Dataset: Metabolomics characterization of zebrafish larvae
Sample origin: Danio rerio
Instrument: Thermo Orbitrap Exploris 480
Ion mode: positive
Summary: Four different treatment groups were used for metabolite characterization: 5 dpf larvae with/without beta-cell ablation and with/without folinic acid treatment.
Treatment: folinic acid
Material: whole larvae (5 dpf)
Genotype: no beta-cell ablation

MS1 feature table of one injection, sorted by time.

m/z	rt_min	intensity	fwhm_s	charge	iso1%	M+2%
235.133	2.69	1.2e5	11	-	-	-
227.164	2.69	1.1e5	8	-	-	-
266.173	2.69	1.1e5	5	-	-	-
462.298	2.69	8.5e4	3	-	-	-
112.051	2.69	8.1e4	18	-	-	-
298.186	2.69	7.7e4	4	-	-	-
230.102	2.70	7.3e5	5	1	10	-
408.369	2.70	4.5e5	10	1	24	-
878.575	2.70	4.3e5	11	1	47	-
208.170	2.70	2.6e5	7	-	-	-
284.170	2.70	2.2e5	5	-	-	-
591.061	2.70	1.8e5	8	-	-	-
546.700	2.70	1.7e5	7	3	56	-
245.175	2.70	1.3e5	5	-	-	-
328.197	2.70	1.3e5	4	-	-	-
266.033	2.70	1.2e5	3	-	-	-
811.033	2.70	1.0e5	6	-	-	-
834.717	2.70	1.0e5	8	-	-	-
400.291	2.70	9.2e4	6	-	-	-
386.117	2.71	5.7e5	4	1	23	-
82.053	2.71	5.1e5	51	-	-	-
605.067	2.71	5.0e5	7	3	112	-
347.316	2.71	4.5e5	11	-	-	-
590.727	2.71	4.2e5	6	-	-	-
452.395	2.71	3.0e5	9	1	20	-
575.503	2.71	2.8e5	7	1	35	-
852.561	2.71	2.8e5	10	-	-	-
561.041	2.71	2.7e5	5	-	-	-
601.519	2.71	2.1e5	11	1	57	-
804.687	2.71	2.1e5	13	-	-	-
540.199	2.71	2.0e5	5	-	-	-
890.575	2.71	1.6e5	17	1	48	-
314.179	2.71	1.6e5	8	-	-	-
877.073	2.71	1.5e5	5	-	-	-
854.560	2.71	1.5e5	6	2	109	-
344.073	2.71	1.4e5	4	-	-	-
210.185	2.71	1.4e5	10	-	-	-
538.244	2.71	1.4e5	7	-	-	-
320.316	2.71	1.3e5	9	-	-	-
612.637	2.71	1.3e5	11	-	-	-
749.533	2.71	1.3e5	12	-	-	-
584.474	2.71	1.2e5	9	-	-	-
161.096	2.71	1.2e5	12	-	-	-
338.163	2.71	8.7e4	5	-	-	-
637.519	2.71	7.9e4	10	-	-	-
766.561	2.72	6.0e5	12	-	-	-
577.519	2.72	5.6e5	12	1	42	-
619.743	2.72	5.5e5	5	3	107	-
806.694	2.72	4.9e5	13	-	-	-
478.310	2.72	3.9e5	6	1	29	-
576.051	2.72	3.7e5	5	3	53	-
614.643	2.72	3.6e5	13	-	-	-
808.549	2.72	3.6e5	7	1	44	-
613.640	2.72	2.8e5	10	-	-	-
526.244	2.72	2.4e5	5	1	31	-
297.217	2.72	2.3e5	4	-	-	-
496.421	2.72	2.3e5	9	1	39	-
319.140	2.72	2.0e5	5	-	-	-
898.586	2.72	1.9e5	5	2	72	-
303.289	2.72	1.8e5	9	-	-	-
173.132	2.72	1.6e5	11	-	-	-
540.447	2.72	1.6e5	10	-	-	-
285.199	2.72	1.5e5	7	-	-	-
242.175	2.72	1.3e5	9	-	-	-
609.401	2.72	1.2e5	7	-	-	-
279.159	2.72	1.2e5	7	-	-	-
95.086	2.72	1.2e5	17	-	-	-
327.174	2.72	1.1e5	8	-	-	-
358.133	2.72	1.0e5	3	-	-	-
381.118	2.72	9.7e4	3	-	-	-
271.991	2.72	9.7e4	3	-	-	-
239.128	2.72	9.3e4	8	-	-	-
372.223	2.72	9.2e4	5	-	-	-
538.301	2.72	8.7e4	4	-	-	-
587.388	2.72	8.2e4	4	-	-	-
442.328	2.73	5.8e5	4	1	23	-
301.212	2.73	5.7e5	4	1	16	-
272.132	2.73	3.5e5	15	-	-	-
805.690	2.73	3.2e5	14	-	-	-
792.577	2.73	2.5e5	9	-	-	-
631.414	2.73	1.4e5	5	2	73	-
237.170	2.73	1.3e5	5	-	-	-
805.550	2.73	1.2e5	12	-	-	-
411.126	2.73	1.2e5	3	-	-	-
246.170	2.73	1.1e5	12	-	-	-
436.254	2.73	1.1e5	3	-	-	-
117.102	2.73	9.6e4	7	-	-	-
376.233	2.73	9.0e4	4	-	-	-
634.418	2.74	5.4e5	6	3	136	-
329.189	2.74	4.8e5	8	1	36	-
300.290	2.74	4.5e5	5	1	16	-
92.950	2.74	3.9e5	10	-	-	-
503.207	2.74	2.8e5	5	-	-	-
93.062	2.74	1.7e5	13	-	-	-
186.112	2.74	1.4e5	6	-	-	-
394.099	2.74	1.3e5	4	-	-	-
294.101	2.74	1.1e5	4	-	-	-
334.311	2.74	1.1e5	13	-	-	-
193.143	2.75	6.7e5	5	-	-	-
649.094	2.75	5.0e5	5	3	126	-
